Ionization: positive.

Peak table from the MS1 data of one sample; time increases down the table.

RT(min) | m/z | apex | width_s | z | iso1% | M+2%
0.33 | 851.810 | 2.8e3 | 1 | - | - | -
0.33 | 905.788 | 2.8e3 | 1 | - | - | -
0.33 | 359.001 | 2.7e3 | 1 | - | - | -
0.33 | 188.175 | 2.2e3 | 3 | - | - | -
0.33 | 351.991 | 2.1e3 | 1 | - | - | -
0.33 | 555.956 | 2.1e3 | 2 | - | - | -
0.33 | 524.836 | 2.0e3 | 1 | - | - | -
0.33 | 996.756 | 1.8e3 | 1 | - | - | -
0.33 | 961.779 | 1.8e3 | 1 | - | - | -
0.33 | 660.814 | 1.8e3 | 1 | - | - | -
0.33 | 741.841 | 1.7e3 | 1 | - | - | -
0.33 | 928.763 | 1.5e3 | 1 | - | - | -
0.34 | 326.889 | 9.4e3 | 1 | - | - | -
0.34 | 355.061 | 7.9e3 | 1 | - | - | -
0.34 | 750.791 | 7.8e3 | 1 | - | - | -
0.34 | 682.803 | 5.9e3 | 2 | - | - | -
0.34 | 615.902 | 4.4e3 | 1 | - | - | -
0.34 | 692.841 | 3.7e3 | 2 | - | - | -
0.34 | 491.037 | 3.1e3 | 1 | - | - | -
0.34 | 903.827 | 1.9e3 | 1 | - | - | -
0.34 | 108.948 | 1.6e3 | 1 | - | - | -
0.34 | 223.947 | 9.1e3 | 2 | - | - | -
0.34 | 150.014 | 8.1e3 | 2 | - | - | -
0.34 | 120.004 | 7.9e3 | 1 | - | - | -
0.34 | 165.989 | 5.5e3 | 1 | - | - | -
0.34 | 306.979 | 5.1e3 | 1 | - | - | -
0.34 | 624.854 | 4.2e3 | 2 | - | - | -
0.34 | 708.820 | 4.1e3 | 2 | - | - | -
0.34 | 572.843 | 3.4e3 | 2 | - | - | -
0.34 | 556.865 | 3.3e3 | 2 | - | - | -
0.34 | 179.092 | 2.7e3 | 3 | - | - | -
0.35 | 207.015 | 1.0e4 | 1 | - | - | -
0.35 | 178.108 | 7.1e3 | 2 | - | - | -
0.35 | 201.935 | 6.5e3 | 1 | - | - | -
0.35 | 216.923 | 5.2e3 | 1 | - | - | -
0.35 | 285.000 | 3.6e3 | 2 | - | - | -
0.35 | 180.004 | 2.2e3 | 1 | - | - | -
0.35 | 263.015 | 9.8e3 | 2 | - | - | -
0.35 | 164.930 | 9.6e3 | 2 | - | - | -
0.35 | 332.989 | 8.5e3 | 2 | - | - | -
